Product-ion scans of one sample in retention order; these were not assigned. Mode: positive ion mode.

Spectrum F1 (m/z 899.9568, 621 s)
899.9551:100
612.4147:7
583.3898:6
554.3702:7
496.3312:9
467.3095:8
438.2883:7
233.1742:6
175.1316:8
117.0914:7

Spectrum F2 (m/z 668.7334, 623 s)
554.3738:42
496.3294:40
389.2520:39
233.1741:45
175.1320:72
157.1208:43
137.1063:46
117.0912:100
115.0753:42
108.0860:89

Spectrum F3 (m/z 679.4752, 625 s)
641.4302:49
612.9182:53
612.4081:49
554.8765:49
525.3478:100
496.3297:74
438.2909:69
409.2664:57
380.2471:62
117.0906:60

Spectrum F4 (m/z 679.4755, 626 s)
641.4427:70
612.4124:68
583.3945:100
554.8724:76
525.3510:89
467.8090:67
467.3093:92
438.2863:91
409.2716:84
175.1348:68

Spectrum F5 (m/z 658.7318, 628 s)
496.3297:16
291.2144:14
233.1725:31
175.1331:50
157.1237:17
117.0915:100
115.0748:34
108.0875:22
99.0805:24
87.0456:39

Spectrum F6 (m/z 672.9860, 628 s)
583.3928:62
525.3527:100
496.3294:91
467.3084:93
447.2953:63
438.2877:81
409.2675:79
380.2453:62
117.0910:75
108.0865:80

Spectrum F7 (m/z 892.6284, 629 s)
612.4128:54
583.3920:71
554.3685:65
525.3499:81
496.3306:100
467.3094:95
438.2883:84
409.2668:63
175.1331:53
117.0914:51

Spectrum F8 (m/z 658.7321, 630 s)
467.3050:13
233.1759:22
175.1319:61
157.1222:27
117.0919:100
115.0753:29
108.0855:30
99.0805:29
87.0454:31
79.0651:13

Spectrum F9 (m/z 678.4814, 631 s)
583.3904:67
554.3671:62
525.8513:62
525.3513:63
496.3295:58
467.3078:100
438.2869:93
409.2679:97
389.2531:61
380.2473:66

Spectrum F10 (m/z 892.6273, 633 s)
583.3936:71
554.3694:79
525.8521:57
525.3515:82
496.3297:100
467.3087:95
438.2881:91
409.2672:87
175.1331:71
117.0909:66

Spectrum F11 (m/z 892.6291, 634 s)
612.4127:60
583.3929:73
554.3719:82
525.3511:99
496.3300:99
467.3080:100
438.2883:96
409.2666:74
175.1333:64
117.0914:71

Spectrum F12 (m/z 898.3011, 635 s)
583.3949:76
554.3723:73
525.3481:84
496.3309:100
467.3097:97
438.2887:81
409.2687:79
175.1322:73
157.1222:63
117.0917:95

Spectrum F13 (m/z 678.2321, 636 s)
554.3702:50
525.3519:71
496.8315:49
496.3285:79
473.9810:54
467.3091:75
438.2885:89
409.2676:100
389.2506:59
380.2450:79

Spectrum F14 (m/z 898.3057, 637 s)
641.4359:60
583.3881:69
554.3736:59
525.3499:100
496.3315:92
467.3103:74
438.2866:80
409.2685:62
175.1327:88
117.0915:85

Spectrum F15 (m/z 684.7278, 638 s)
681.7156:20
681.4663:48
681.2182:100
680.9629:26
680.7165:8
679.4601:8
505.3374:8
190.9009:9
117.0880:8
108.0853:19

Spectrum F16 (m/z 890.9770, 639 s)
612.4138:55
583.3911:73
554.3716:68
525.8528:54
525.3506:91
496.3296:95
467.3085:100
438.2883:88
409.2667:74
117.0915:67

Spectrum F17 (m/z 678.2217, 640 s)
612.4109:69
554.3676:65
525.3533:68
496.3269:82
467.8123:73
467.3081:94
438.2889:100
409.2664:100
380.2473:86
117.0905:68

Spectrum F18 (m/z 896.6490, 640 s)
612.4129:65
583.3939:65
554.8724:77
525.8524:71
525.3511:85
496.3309:81
467.8105:72
467.3095:100
438.2886:70
409.2664:69

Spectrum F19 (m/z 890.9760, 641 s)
612.4146:54
583.3937:70
554.3715:80
525.3516:86
496.3303:100
467.3094:96
438.2877:83
409.2663:71
175.1333:50
117.0913:63

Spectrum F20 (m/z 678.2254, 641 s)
612.4130:66
554.3715:81
525.3514:71
496.3305:82
467.3092:82
447.2919:65
438.2905:80
435.2870:59
409.2668:95
380.2467:100

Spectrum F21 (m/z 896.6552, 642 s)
583.8954:63
554.8737:63
554.3722:73
525.8525:73
525.3501:85
496.8321:82
496.3301:100
467.3089:99
438.2892:96
409.2668:80

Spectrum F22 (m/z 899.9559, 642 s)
899.9564:100
612.4144:6
583.3929:6
554.3713:7
525.3506:8
496.3290:7
467.3092:7
438.2861:6
175.1335:8
117.0914:8

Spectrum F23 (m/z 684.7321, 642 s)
681.9727:12
681.7122:26
681.4641:49
681.2142:100
680.9661:38
679.4655:10
641.4321:11
621.4175:10
525.3519:10
190.9023:18

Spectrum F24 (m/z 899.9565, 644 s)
899.9556:100
583.3934:5
554.3712:7
525.3501:7
496.3287:8
467.3095:7
438.2864:6
409.2666:6
175.1328:7
117.0908:8

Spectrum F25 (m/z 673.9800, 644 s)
583.3923:58
554.3726:62
525.8536:54
525.3488:51
496.3301:69
467.3067:72
447.2906:56
438.2876:71
409.2669:100
380.2462:72

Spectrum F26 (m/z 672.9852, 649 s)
583.3934:77
554.3707:79
525.3507:84
496.3304:98
467.3093:94
447.2938:78
438.2876:100
409.2655:88
380.2469:83
108.0859:79

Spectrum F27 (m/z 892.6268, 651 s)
612.4130:59
583.3916:69
554.3723:81
525.3511:86
496.3301:100
467.3089:97
438.2876:95
409.2668:73
175.1326:58
117.0911:59

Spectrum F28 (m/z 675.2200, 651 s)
583.3940:65
554.3721:60
525.3498:71
496.3312:59
467.3096:75
447.2924:58
438.2875:97
409.2670:100
380.2463:68
117.0907:57

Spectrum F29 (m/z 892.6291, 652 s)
612.4124:52
583.3917:72
554.3704:74
525.3506:81
496.8313:51
496.3298:89
467.3095:100
438.2875:84
409.2674:65
117.0913:54

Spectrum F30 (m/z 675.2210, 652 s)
583.3958:52
554.3704:66
525.3502:67
496.3292:65
467.3056:54
447.2949:57
438.2891:100
409.2670:84
380.2451:69
117.0917:52

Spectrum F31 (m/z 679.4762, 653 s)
612.9150:58
563.3751:61
554.3724:59
525.3484:70
467.8068:59
467.3063:91
438.2869:52
409.2658:100
380.2465:59
175.1336:56

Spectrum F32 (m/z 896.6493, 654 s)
583.8940:66
583.3908:78
554.3719:85
525.8522:70
525.3505:91
496.8314:70
496.3298:100
467.3086:88
438.2884:78
409.2672:67

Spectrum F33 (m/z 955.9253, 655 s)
901.2983:7
900.9622:21
900.6254:47
900.2886:79
899.9568:100
899.6240:61
200.2362:5

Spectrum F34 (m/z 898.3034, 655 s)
612.4123:70
583.3907:79
554.3718:89
525.3495:90
496.3306:100
467.3095:86
438.2883:90
409.2657:60
175.1335:68
117.0913:61

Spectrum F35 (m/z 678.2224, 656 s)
583.3923:74
554.3721:81
525.8513:62
525.3511:88
496.3304:71
467.3086:75
447.2918:59
438.2879:59
409.2668:100
380.2469:83

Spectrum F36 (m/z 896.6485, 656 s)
583.3925:81
554.8737:74
554.3706:93
525.8524:77
525.3498:96
496.8311:80
496.3289:100
467.3085:94
438.2872:97
409.2679:75

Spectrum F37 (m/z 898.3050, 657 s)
641.4312:58
612.4108:68
583.3923:78
554.3717:84
525.3513:90
496.3282:100
467.3090:99
438.2866:78
409.2673:65
117.0913:65

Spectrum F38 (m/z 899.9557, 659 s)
899.9559:100
612.4142:4
583.3919:5
554.3694:5
525.3502:6
496.8317:4
496.3299:6
467.3082:6
438.2866:5
409.2664:5

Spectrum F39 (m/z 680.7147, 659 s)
680.7156:100
612.4162:6
583.3923:6
554.3701:7
525.8510:5
496.3297:7
467.3059:6
438.2894:7
409.2683:6
117.0917:5

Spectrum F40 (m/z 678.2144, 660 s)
612.4121:65
583.3898:64
554.3711:68
525.3502:76
496.3282:71
467.3101:71
438.2858:98
435.2861:58
409.2666:100
380.2464:80

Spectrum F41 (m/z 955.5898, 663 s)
901.2908:9
900.9603:20
900.6263:46
900.2889:75
899.9550:100
899.6180:70

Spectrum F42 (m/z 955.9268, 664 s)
901.2908:7
900.9571:23
900.6218:41
900.2896:80
899.9557:100
899.6211:69

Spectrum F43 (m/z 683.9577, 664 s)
681.7139:8
681.4664:28
681.2165:56
680.9655:100
680.7145:99
680.4644:61

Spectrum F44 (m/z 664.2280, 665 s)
505.3326:31
233.1750:41
175.1333:60
157.1212:28
137.1062:27
117.0910:100
115.0757:42
108.0859:57
99.0806:27
87.0448:32

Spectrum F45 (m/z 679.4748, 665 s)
612.4154:64
583.3952:55
554.8729:63
554.3690:83
525.3539:100
496.8296:50
496.3299:81
467.3072:78
438.2888:74
409.2662:87

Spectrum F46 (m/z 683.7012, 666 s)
681.7148:8
681.4671:22
681.2162:50
680.9656:79
680.7146:100
680.4633:51

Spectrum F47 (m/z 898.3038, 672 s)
641.4339:67
612.4135:77
583.8940:56
583.3928:86
554.3717:91
525.3497:100
496.3290:84
467.3089:90
438.2879:74
409.2681:58

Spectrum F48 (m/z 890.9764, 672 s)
612.4124:54
583.3918:69
554.3705:77
525.3508:87
496.8315:55
496.3304:92
467.8101:49
467.3091:100
438.2886:89
409.2676:76

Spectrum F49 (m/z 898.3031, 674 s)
641.4352:68
612.4127:79
583.3912:82
554.3708:90
525.8521:61
525.3506:89
496.3295:93
467.3090:100
438.2881:82
409.2668:62

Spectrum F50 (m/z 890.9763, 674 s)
612.4138:52
583.3920:62
554.3716:68
525.3508:83
496.8323:47
496.3300:96
467.3083:100
438.2881:80
409.2672:68
380.2451:50

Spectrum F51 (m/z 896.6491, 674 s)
612.4147:73
583.8940:65
583.3924:84
554.3716:89
525.8528:65
525.3508:94
496.8325:65
496.3296:100
467.3088:92
438.2882:75

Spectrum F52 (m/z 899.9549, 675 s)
899.9555:100
641.4343:4
612.4125:4
583.3917:4
554.8734:3
554.3708:5
525.3500:5
496.3289:5
467.3094:4
438.2879:4

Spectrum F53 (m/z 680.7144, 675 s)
680.7138:100
612.4153:4
583.3923:5
554.3720:6
525.3514:6
496.3291:5
467.3105:5
438.2880:5
409.2680:4
380.2434:3

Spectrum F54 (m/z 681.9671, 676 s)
681.9704:5
680.4636:100
612.4126:5
583.3918:6
554.3693:6
525.3488:5
496.3300:6
467.3090:6
438.2874:5
409.2665:5

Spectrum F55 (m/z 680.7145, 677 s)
680.7140:100
612.4119:4
583.3936:4
554.3718:5
525.3507:5
496.3281:5
467.3110:5
438.2888:4
409.2674:4
380.2470:4

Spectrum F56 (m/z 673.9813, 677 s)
583.3892:74
554.3713:73
525.3514:69
496.3289:90
467.3086:85
447.2933:62
438.2880:99
415.9391:51
409.2671:100
380.2442:85

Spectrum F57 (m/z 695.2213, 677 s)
695.2271:100
681.2167:15
680.9619:27
680.7131:23
680.4641:33
678.6450:13
612.4023:11
583.3904:12
554.3696:11
190.9009:13

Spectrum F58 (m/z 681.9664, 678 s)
680.4628:100
612.4144:5
583.3943:7
554.8719:5
554.3696:6
525.3516:7
496.3290:6
467.3098:7
438.2886:6
409.2686:5

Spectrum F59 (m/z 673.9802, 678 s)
583.3935:59
554.3702:80
525.3508:78
496.3300:73
467.3082:83
447.2908:60
438.2888:86
409.2677:100
389.2494:52
380.2469:87

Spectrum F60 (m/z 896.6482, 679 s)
612.4130:70
583.8948:72
583.3914:82
554.8735:72
554.3711:81
525.3504:100
496.3294:94
467.3093:95
438.2878:81
409.2677:65

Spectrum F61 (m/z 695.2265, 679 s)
695.2256:100
681.2145:18
680.9672:26
680.7111:39
680.4613:23
555.3812:9
554.3753:14
525.3474:10
438.7880:12
190.9007:14

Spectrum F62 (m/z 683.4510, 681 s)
681.7174:10
681.4663:24
681.2161:55
680.9664:90
680.7145:100
680.4643:75

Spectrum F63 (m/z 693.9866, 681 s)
681.2176:46
680.9711:87
680.7164:100
680.4615:79
554.3768:53
525.3462:60
496.8347:57
496.3296:47
438.2876:57
190.9030:52

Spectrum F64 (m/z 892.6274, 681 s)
641.4326:51
612.4139:71
583.3929:75
554.3716:89
525.3503:98
496.3296:100
467.3097:100
438.2881:96
409.2667:74
380.2463:51

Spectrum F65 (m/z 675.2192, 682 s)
583.3907:74
554.3712:79
525.3499:92
496.3305:100
467.3080:84
447.2917:54
438.2870:100
409.7685:52
409.2652:96
380.2453:70

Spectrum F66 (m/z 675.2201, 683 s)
612.4120:54
583.3939:79
554.3713:59
525.3527:86
496.3307:68
467.3078:96
447.2936:60
438.2875:95
409.2681:100
380.2444:72

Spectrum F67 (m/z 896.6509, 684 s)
612.4141:72
583.8949:65
583.3926:91
554.3716:92
525.8527:65
525.3506:97
496.3293:98
467.3078:100
438.2873:82
409.2679:64

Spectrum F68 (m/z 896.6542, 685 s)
641.4349:67
612.4139:77
583.8945:65
583.3918:84
554.3716:99
525.3507:98
496.3300:100
467.3090:93
438.2886:79
409.2670:68

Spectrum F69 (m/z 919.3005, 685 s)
919.3030:100
900.9598:9
900.6230:15
900.2906:29
899.9568:43
899.6205:28
554.3727:7
525.3525:8
467.3088:9
438.2896:7

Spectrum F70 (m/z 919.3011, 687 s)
919.3043:100
900.6271:14
900.2892:27
899.9542:36
899.6253:24
583.3906:6
554.3693:7
525.3492:8
496.3291:8
467.3105:7

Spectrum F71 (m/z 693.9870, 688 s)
680.9676:70
680.7113:100
680.4639:73
612.9221:41
583.3849:38
554.8733:44
554.3682:39
525.8527:39
496.3353:52
409.2662:53

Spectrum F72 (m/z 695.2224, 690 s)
695.2252:100
681.2161:5
680.9640:13
680.7125:21
680.4636:10
554.3645:6
525.3480:7
496.3244:5
438.2861:9
409.2615:7

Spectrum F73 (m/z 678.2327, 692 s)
641.4340:53
612.4132:56
583.3906:73
554.3698:81
525.3495:79
496.3300:84
467.3064:97
438.2872:84
409.2674:100
380.2447:54

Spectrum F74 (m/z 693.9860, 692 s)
680.9701:80
680.7142:100
680.4634:64
612.4188:40
583.3940:38
554.8751:43
496.8295:35
467.3087:66
438.2903:56
117.0919:34

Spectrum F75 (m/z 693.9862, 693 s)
680.9694:36
680.7110:100
680.4655:60
641.9291:38
554.8753:39
554.3704:75
525.8531:40
496.3314:49
438.2909:56
380.2447:38

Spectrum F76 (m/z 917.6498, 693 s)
900.6226:31
900.2902:72
899.9543:100
899.6243:60
612.4111:23
554.3700:23
525.3456:21
496.3289:33
467.3089:28
438.2878:24

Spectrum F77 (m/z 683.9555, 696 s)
681.7184:10
681.4672:28
681.2159:51
680.9656:92
680.7148:100
680.4632:53

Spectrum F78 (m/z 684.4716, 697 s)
681.9722:6
681.7178:15
681.4655:34
681.2156:67
680.9655:100
680.7155:30

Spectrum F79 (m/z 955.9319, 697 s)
901.6309:5
901.2878:9
900.9610:23
900.6246:52
900.2884:95
899.9559:100
899.6204:70

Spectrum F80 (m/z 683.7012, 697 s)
681.7151:10
681.4667:22
681.2147:47
680.9646:72
680.7137:100
680.4631:55

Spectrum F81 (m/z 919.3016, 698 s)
919.3034:100
900.6210:6
900.2883:11
899.9572:14
899.6215:11
612.4119:5
554.3723:6
525.3506:5
467.3081:6
438.2907:6

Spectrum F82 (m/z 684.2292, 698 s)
681.9662:5
681.7188:11
681.4677:30
681.2160:68
680.9653:92
680.7144:100
680.4627:13

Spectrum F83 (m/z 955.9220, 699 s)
901.2958:10
900.9627:24
900.6263:45
900.2906:76
899.9557:100
899.6196:61

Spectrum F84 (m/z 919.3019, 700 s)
919.3035:100
900.6265:4
900.2924:7
899.9543:11
899.6197:8
583.3929:5
554.3738:5
496.3286:6
467.3098:6
438.2875:5

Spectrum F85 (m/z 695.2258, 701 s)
695.2247:100
680.9648:4
680.7147:5
680.4642:4
583.8943:4
554.3732:4
525.8616:4
496.3318:5
467.3056:4
409.2660:4

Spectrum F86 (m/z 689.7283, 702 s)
612.4141:54
583.3917:73
554.3719:71
525.3481:100
496.3296:75
467.3077:83
438.2890:68
409.2643:92
380.2450:70
186.1250:55

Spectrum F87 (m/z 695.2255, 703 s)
695.2254:100
680.7168:4
641.4347:5
612.4180:5
583.3977:5
554.3699:6
525.3515:5
496.3310:6
467.3098:6
438.2864:6

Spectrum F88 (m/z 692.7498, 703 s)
612.4139:61
583.8954:65
583.3931:74
554.3725:79
496.3293:98
467.3110:67
438.2892:66
415.9423:63
409.2682:100
380.2467:72

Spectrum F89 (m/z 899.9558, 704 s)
899.9558:100
641.4341:3
612.4137:3
583.3935:4
554.3727:4
525.8525:3
525.3498:4
496.3302:4
467.3089:3
438.2886:3

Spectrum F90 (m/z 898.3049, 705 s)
641.4362:60
612.4125:81
583.3922:99
554.3713:97
525.8546:56
525.3512:100
496.3304:91
467.3091:88
438.2890:91
409.2675:65

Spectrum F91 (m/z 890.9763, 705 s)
641.4344:62
612.4127:71
583.3924:87
554.3732:91
525.3502:100
496.3302:100
467.3097:91
438.2871:96
409.2674:83
117.0912:61

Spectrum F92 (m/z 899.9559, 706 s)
899.9562:100
612.4147:3
583.3932:3
554.3719:3
525.8525:3
525.3509:4
496.3300:4
467.3091:4
438.2873:3
409.2683:3

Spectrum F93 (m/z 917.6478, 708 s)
899.9597:87
899.6252:60
641.4349:77
612.9156:68
612.4128:67
583.3928:76
554.3716:90
525.3502:100
496.3296:94
467.3111:68

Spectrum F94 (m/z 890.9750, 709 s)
583.3920:65
554.3716:67
525.3513:84
496.8318:51
496.3287:79
467.3082:100
438.2868:91
409.2656:66
186.1250:49
117.0913:59

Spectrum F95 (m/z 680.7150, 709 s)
680.7141:100
583.8942:3
583.3911:5
554.3731:3
525.3514:4
496.3311:5
467.8112:3
467.3079:4
438.2897:4
409.2637:4

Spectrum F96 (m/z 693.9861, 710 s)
612.4114:66
554.8730:70
554.3730:86
525.3521:100
496.8318:78
496.3263:82
467.3086:99
447.2922:66
438.2863:69
409.2676:65

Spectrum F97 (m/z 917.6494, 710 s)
899.9579:74
641.4363:64
612.4144:86
583.3946:100
554.3709:99
525.3500:98
496.3298:93
467.3091:100
438.2864:71
409.2669:67

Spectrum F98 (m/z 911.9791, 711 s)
612.4139:59
583.3923:73
554.3705:87
525.3480:83
496.3295:100
467.3084:91
438.2880:79
409.2675:81
380.2447:54
117.0917:56

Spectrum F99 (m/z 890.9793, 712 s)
612.4110:61
583.3914:68
554.3715:70
525.8507:47
525.3516:67
496.8304:52
496.3288:97
467.3087:92
438.2874:100
409.2672:75

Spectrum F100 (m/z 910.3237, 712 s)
670.4561:52
641.4329:52
612.4149:73
583.3937:74
554.3713:86
525.3503:100
496.3319:92
467.3050:89
438.2874:99
409.2648:75

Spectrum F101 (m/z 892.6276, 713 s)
612.4125:52
583.3926:63
554.3705:59
525.3500:89
496.8307:45
496.3293:100
467.8098:50
467.3101:75
438.2889:73
409.2671:62

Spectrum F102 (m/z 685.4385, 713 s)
685.4338:100
681.7184:21
612.4095:21
525.3546:21
496.3249:21
467.3068:28
447.2909:22
438.2849:36
409.2678:36
380.2439:20

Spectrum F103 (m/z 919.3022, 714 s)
919.3026:100
899.9564:3
641.4339:3
612.4122:4
583.3926:5
554.3719:5
525.3490:5
496.3294:6
467.3083:5
438.2867:5

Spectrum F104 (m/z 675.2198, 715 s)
583.3912:85
554.3738:93
525.3446:78
496.3281:77
467.3120:87
447.2924:74
438.2890:94
435.2862:75
409.2661:99
380.2494:100

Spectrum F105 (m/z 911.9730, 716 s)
641.4326:56
612.4117:54
583.3926:81
554.3724:77
525.3506:100
496.3289:73
467.3090:83
438.2875:79
409.2650:55
117.0918:51

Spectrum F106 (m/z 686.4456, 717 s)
686.4446:100
583.8943:60
583.3901:57
554.3769:60
525.3455:59
496.3316:56
467.3093:52
438.2893:81
409.2713:95
380.2454:50

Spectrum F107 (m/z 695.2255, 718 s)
695.2250:100
612.4158:4
583.3932:4
554.3716:4
525.8540:3
525.3514:4
496.3303:4
467.3081:4
438.2893:3
409.2683:5

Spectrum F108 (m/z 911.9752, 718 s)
641.4326:55
612.4135:55
583.3926:67
554.8738:58
554.3699:79
525.3503:88
496.3305:89
467.3105:100
438.2885:93
409.2682:63

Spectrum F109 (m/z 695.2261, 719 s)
695.2260:100
583.3948:5
554.3722:5
525.3511:4
496.8327:2
496.3294:5
467.3081:5
438.2866:5
409.2664:3
380.2448:3

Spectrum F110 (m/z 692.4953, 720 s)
641.4373:70
612.4132:58
583.3947:79
554.3719:77
525.3517:77
496.3311:93
467.3085:72
438.2870:100
409.2654:67
380.2474:74

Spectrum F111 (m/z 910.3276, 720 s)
612.4129:56
583.3907:57
554.8741:55
554.3714:78
525.3507:100
496.3302:97
467.8116:51
467.3083:85
438.2884:85
409.2663:68

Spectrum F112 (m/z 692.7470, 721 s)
641.4371:61
583.8963:61
583.3920:73
554.3679:65
525.3518:100
496.3312:95
467.3078:88
438.2882:80
409.2675:80
380.2442:54

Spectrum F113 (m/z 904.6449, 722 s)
901.9648:4
901.6273:13
901.2930:31
900.9597:59
900.6253:100
900.2919:16
233.1784:4
175.1331:7
137.1065:4
117.0917:8

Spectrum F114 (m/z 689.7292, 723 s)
583.3912:79
554.3700:67
525.3486:89
496.3304:100
467.3099:87
447.2931:61
438.2854:90
415.9414:64
409.2685:83
380.2455:57

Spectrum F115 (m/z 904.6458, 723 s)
901.6256:14
901.2919:43
900.9572:73
900.6232:100
900.2906:22
233.1741:7
186.1232:7
175.1328:7
117.0920:9
115.0755:5

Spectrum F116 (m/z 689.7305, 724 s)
583.3908:88
554.3714:100
525.3537:90
496.3320:86
467.3083:93
447.2930:68
438.2877:79
435.2831:67
409.2674:94
380.2466:89

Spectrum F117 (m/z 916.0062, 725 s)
641.4332:60
612.4122:64
583.3922:77
554.3723:89
525.8526:62
525.3500:100
496.3296:89
467.3094:79
438.2882:69
409.2679:59

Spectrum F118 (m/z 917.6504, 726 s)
670.4531:57
641.4352:70
612.4131:81
583.8939:57
583.3922:90
554.3718:100
525.3500:100
496.3295:96
467.3095:92
438.2860:63

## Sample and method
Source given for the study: food fermentation metagenome
Mass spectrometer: maXis
Study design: Untargeted metabolomics survey of fermented liquids, beverages and infant formulas from the Global FoodOmics project, extracted with ethanol. The runs cover many different food types with no treatment design; blanks and standard mixes are included.
Preparation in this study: Standard ethanol extraction; C18 reversed-phase UHPLC, Bruker maXis Impact QTOF, positive polarity LC-MS/MS.
Method: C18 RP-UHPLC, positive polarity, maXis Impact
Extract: ethanol
Food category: beverage_nondairy_fermented_tea_unflavored
Material: kombucha, homemade
Dataset: GFOP - Food - Plate18 fermentedLQ
Accession: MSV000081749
